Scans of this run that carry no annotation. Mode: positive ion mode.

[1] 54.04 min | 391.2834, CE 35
149.0589,100.0
150.0283,56.0
167.1440,28.0
167.9772,12.0
175.0812,5.9
183.1694,16.1
187.0219,12.0
245.0181,9.8
251.0821,7.3
277.0280,15.2
278.8038,12.7
280.0640,59.7
315.3256,9.3
325.3844,5.4
343.1958,15.2
350.7444,7.6
356.8347,29.1
374.2782,65.9
375.2055,26.8

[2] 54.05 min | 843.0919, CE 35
304.0148,66.7
435.3759,98.2
758.1679,62.1
762.4969,61.4
823.6755,100.0
830.4271,90.5

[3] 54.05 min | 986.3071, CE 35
406.7455,21.8
742.7594,13.9
823.8477,11.3
881.9261,100.0
917.8384,12.0
939.9640,9.8
944.1174,20.5
955.4004,76.9
956.0088,20.1
965.4266,94.1
972.1605,9.9

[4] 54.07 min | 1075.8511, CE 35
752.3280,100.0
835.2417,24.1
1029.1514,75.0
1049.9066,59.0
1057.6670,17.6
1059.5562,23.6

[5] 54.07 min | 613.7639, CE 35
356.0428,32.8
539.9537,48.3
567.2426,100.0
575.7686,65.5
594.1035,9.3
595.4879,41.6
596.4295,6.8

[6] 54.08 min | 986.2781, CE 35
625.7672,31.3
730.5938,18.1
770.3827,24.1
787.4854,12.7
827.9707,23.2
849.3220,100.0
850.8467,22.5
906.1410,17.1
968.5897,36.8

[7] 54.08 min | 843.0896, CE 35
377.0018,29.7
447.2244,50.4
609.4781,27.8
669.9109,89.9
702.0473,72.2
729.2380,52.5
734.3414,55.4
797.2327,100.0
800.4133,44.9
815.1327,56.7
828.7272,75.1

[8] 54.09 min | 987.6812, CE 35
730.6653,7.0
940.5620,100.0
962.3939,9.9
964.6470,36.9

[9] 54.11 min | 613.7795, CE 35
223.1961,14.9
307.2719,18.1
425.2889,9.4
455.4849,17.5
524.1462,68.0
595.6823,100.0

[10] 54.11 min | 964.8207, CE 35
513.4481,100.0
951.0518,73.1

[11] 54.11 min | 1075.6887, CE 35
684.2497,57.3
1057.5808,100.0

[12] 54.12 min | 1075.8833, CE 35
800.2640,71.4
812.4969,100.0
1071.4219,43.0

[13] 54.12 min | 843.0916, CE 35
256.7907,10.3
477.8455,37.3
587.0843,56.7
772.7427,40.9
806.5567,41.8
808.4702,22.0
824.0451,10.9
824.7737,43.8
826.0872,100.0

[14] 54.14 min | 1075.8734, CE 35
373.4453,18.7
570.7708,100.0
574.7032,44.0
783.0835,20.1
886.9805,49.0
1058.0966,42.6

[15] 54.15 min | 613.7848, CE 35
289.3474,29.7
310.1497,9.6
314.3907,11.6
345.1594,27.9
383.2537,18.3
427.2914,18.9
473.1307,32.6
482.0175,14.4
557.7932,13.3
566.9623,37.0
568.3281,36.1
569.8889,100.0
578.1005,29.8
586.4649,26.5
594.6799,84.5
595.8839,34.3
596.7535,52.7
597.4606,12.5

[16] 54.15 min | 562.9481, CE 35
298.8887,14.5
302.1543,16.6
309.3600,15.6
353.1390,40.8
495.1365,15.6
517.5490,100.0
545.3007,21.9

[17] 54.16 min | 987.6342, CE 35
633.3506,34.8
682.7429,100.0
793.5861,39.7
934.6838,78.2
955.9178,90.2

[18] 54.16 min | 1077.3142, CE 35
1026.4967,100.0

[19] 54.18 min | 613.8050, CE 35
442.4224,18.5
443.3395,100.0
571.6257,18.5
595.5893,26.1

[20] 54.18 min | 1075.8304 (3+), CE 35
1855.8436,14.0
1874.1790,10.1
1931.8020,29.0
1939.4191,21.3
1943.0494,15.1
1951.4130,100.0
1959.1687,34.7
1960.6080,37.2
1962.5829,16.6
1966.2948,61.1
1971.5085,27.0
1975.3635,19.2
1979.1249,11.2
1981.3180,26.9
1984.5675,49.4
1985.2356,13.1
1988.1349,54.2
1989.2516,21.2
1990.8988,25.8
1995.5906,22.4
1996.4449,41.5
1997.1835,46.1

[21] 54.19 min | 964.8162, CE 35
274.7278,44.3
284.0451,39.1
522.4788,97.3
573.8713,39.1
798.8725,18.6
946.9929,100.0

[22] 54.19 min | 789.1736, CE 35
516.9844,52.7
524.1527,65.0
752.4022,91.4
770.7847,100.0
772.9156,49.9
779.6155,86.4

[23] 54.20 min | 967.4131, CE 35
554.6432,68.2
891.0638,100.0
929.8597,46.8

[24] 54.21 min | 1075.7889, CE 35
502.0627,44.6
622.9429,28.0
845.8384,100.0
1011.5509,64.4
1034.3165,15.7
1046.7253,37.2

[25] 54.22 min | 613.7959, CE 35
434.0055,34.9
443.0157,21.6
472.9470,85.1
502.3780,38.1
522.2990,100.0
568.4058,39.4
569.3062,39.8
582.0770,24.4
595.2944,59.1

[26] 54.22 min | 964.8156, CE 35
521.7227,100.0
868.4697,89.2
946.4543,55.0

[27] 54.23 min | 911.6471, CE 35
582.2905,45.3
648.4899,41.7
803.5205,5.8
850.9108,25.1
861.9733,64.1
864.9158,23.9
878.0368,12.8
893.9917,31.7
901.9348,100.0

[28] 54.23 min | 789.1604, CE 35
741.0129,24.2
766.8937,100.0
771.2128,22.4

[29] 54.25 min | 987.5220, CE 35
267.2840,51.5
438.8698,10.5
620.1667,25.9
750.3195,26.1
914.6409,100.0
946.8804,11.0

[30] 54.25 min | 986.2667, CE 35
421.4594,17.9
624.2849,57.7
654.6360,35.4
691.7504,24.2
722.0899,43.4
742.4836,83.5
800.1897,13.7
840.5143,49.1
942.4291,47.0
947.0726,9.4
949.3774,39.6
968.1836,100.0

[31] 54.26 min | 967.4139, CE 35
716.4891,100.0

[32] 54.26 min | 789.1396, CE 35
478.2087,17.7
485.9344,18.8
521.1937,54.0
679.7188,40.3
732.1927,100.0
744.0215,37.6
752.8901,22.6
770.1144,27.1
774.4681,63.4

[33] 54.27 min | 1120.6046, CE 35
333.0326,100.0
471.4866,46.9
990.1743,68.5
998.1636,97.5

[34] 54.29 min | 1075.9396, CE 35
589.5133,22.4
612.3134,59.7
719.4249,77.0
921.7817,100.0

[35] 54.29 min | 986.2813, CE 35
805.9208,17.6
896.2159,23.9
959.9175,100.0
961.6877,40.6
965.8071,72.3
966.7747,80.5
968.2035,21.0
969.4775,22.6

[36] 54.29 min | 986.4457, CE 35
368.3170,13.3
445.0065,10.7
491.1603,28.3
518.4728,75.9
731.0515,25.1
755.4124,8.7
789.3501,12.3
825.4224,35.1
850.7426,12.8
852.0770,11.2
950.1478,72.1
956.6185,100.0
969.5028,63.2
977.8348,16.7

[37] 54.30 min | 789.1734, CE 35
349.9170,53.0
411.4780,71.6
609.4927,23.7
744.3732,38.8
753.0220,100.0

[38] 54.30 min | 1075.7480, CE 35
565.5272,10.4
1039.8224,100.0

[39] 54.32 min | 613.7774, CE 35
287.1705,23.8
455.2751,39.7
471.3888,42.6
487.0074,60.4
509.5652,25.6
555.4689,100.0
567.9963,41.8
577.1702,24.0
595.4626,68.4
611.7842,26.5

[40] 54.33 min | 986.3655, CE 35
577.0045,44.3
686.0455,20.6
719.7972,30.0
748.1250,40.3
787.3180,20.3
864.5511,11.0
869.6604,14.9
912.9221,20.9
966.5171,100.0
969.6643,14.8

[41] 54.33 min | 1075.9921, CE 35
606.8790,18.5
679.1981,85.4
900.2505,23.5
1037.3120,100.0

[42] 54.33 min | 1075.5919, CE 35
426.6183,84.1
1047.0398,100.0

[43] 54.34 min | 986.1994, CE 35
742.4097,100.0
744.6359,24.4
792.2382,27.4
793.5656,17.8
856.3142,28.0
864.2402,59.4
881.9934,19.8
898.9271,10.6
929.7839,34.4
966.5940,61.4

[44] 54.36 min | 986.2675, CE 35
490.9234,35.9
554.3670,32.7
562.4215,10.2
633.0896,89.5
726.6762,17.3
742.3330,41.0
792.9644,71.6
856.0322,70.4
865.1030,34.5
884.4484,39.1
898.7745,47.9
899.5948,43.4
901.9734,10.9
919.2450,13.2
947.4181,6.4
965.8840,100.0

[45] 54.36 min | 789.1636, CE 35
663.0351,100.0
769.0906,31.2

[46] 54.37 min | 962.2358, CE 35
498.2759,94.5
654.5899,96.2
730.4508,100.0

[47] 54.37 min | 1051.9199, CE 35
937.8848,65.3
993.7515,100.0

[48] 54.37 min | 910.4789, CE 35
718.4406,37.3
805.0850,74.9
806.3754,100.0
809.7773,95.3

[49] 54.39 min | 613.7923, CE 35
237.0694,34.0
346.1354,9.1
369.8461,100.0
411.0023,17.0
443.2087,56.4
505.2042,26.4
539.6743,66.3
549.2896,23.9
557.5646,47.1
566.9260,43.7
567.9969,35.7
571.5508,14.0
577.1699,37.6
595.3895,9.9
596.4010,18.8
612.0394,12.8

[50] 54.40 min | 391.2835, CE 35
127.0198,23.0
130.9231,14.1
132.1605,9.4
145.0769,12.7
148.9069,100.0
149.9443,71.4
161.1110,13.9
166.8744,79.1
168.0613,16.3
169.1844,10.3
260.8001,25.2
279.0360,24.5
280.0515,31.4
289.2587,11.5
305.3139,10.8
310.0235,13.4
311.1327,11.4
343.1217,65.4
351.1823,15.5
361.7119,42.5
374.1261,29.0
375.0797,28.5

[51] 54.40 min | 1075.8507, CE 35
897.3142,49.3
938.0737,100.0

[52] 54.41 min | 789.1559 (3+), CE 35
1774.2102,4.0
1866.0194,7.3
1871.1469,8.7
1872.0901,4.6
1877.1295,4.7
1899.1844,7.0
1910.7244,10.1
1932.0104,12.0
1945.5505,5.7
1951.0133,9.9
1957.4563,5.9
1965.8215,10.1
1966.5623,14.1
1971.1487,29.2
1980.4221,4.4
1982.1873,8.6
1984.5731,12.3
1992.9642,5.0
1996.4396,9.5
1997.0807,100.0
1997.8909,5.0

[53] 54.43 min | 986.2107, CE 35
463.7092,4.1
496.7089,8.6
624.4440,9.8
647.8871,31.8
682.8950,11.7
742.7992,6.8
781.7555,4.8
897.0682,14.2
921.4977,10.2
961.1174,23.5
966.5472,16.3
968.0715,12.6
970.5460,100.0

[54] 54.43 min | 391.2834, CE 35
115.1420,7.4
136.8926,18.8
148.9349,100.0
150.0259,50.9
154.9093,12.5
166.8979,19.5
168.1484,15.7
193.1614,11.2
209.2048,7.5
255.0644,13.9
259.7806,8.3
260.9259,19.1
261.7393,12.4
278.9910,45.0
280.0396,91.3
314.3252,12.1
343.1505,44.8
351.2057,21.2
356.8720,68.6
361.2412,14.0
374.1233,38.0
375.1317,29.2

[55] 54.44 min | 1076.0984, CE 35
327.7930,23.4
668.8690,26.1
686.7686,29.4
743.3500,61.1
850.3236,100.0
857.3363,70.2
1057.4714,11.8

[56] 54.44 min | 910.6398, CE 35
433.0291,8.7
579.5675,12.5
723.8745,11.1
754.4385,49.8
774.4080,7.5
866.6992,81.3
867.8202,88.5
868.4610,20.3
872.4037,19.7
885.7089,84.8
886.3138,19.3
890.1102,98.6
891.2811,40.3
893.2583,100.0

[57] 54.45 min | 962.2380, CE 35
547.1550,100.0

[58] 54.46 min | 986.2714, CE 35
867.0243,23.7
900.3011,55.0
954.3687,100.0

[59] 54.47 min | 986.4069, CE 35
600.3278,34.2
852.5231,100.0
906.8376,35.4
968.0959,30.4

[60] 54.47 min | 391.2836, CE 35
113.0161,10.7
124.9660,11.7
145.1099,15.9
148.9241,100.0
150.0229,84.9
151.0862,9.8
167.0065,75.4
178.9797,31.2
209.0640,25.3
231.2098,30.7
232.9536,28.6
235.2431,26.2
268.9784,14.5
279.0059,47.7
279.9852,66.0
290.2035,18.9
325.2150,29.4
343.3897,17.3
356.3383,23.6
357.1457,27.5
359.8047,18.4
374.1310,90.4

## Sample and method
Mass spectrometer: LTQ-FT (Thermo Fisher Scientific)
Run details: a blank or control run
Study: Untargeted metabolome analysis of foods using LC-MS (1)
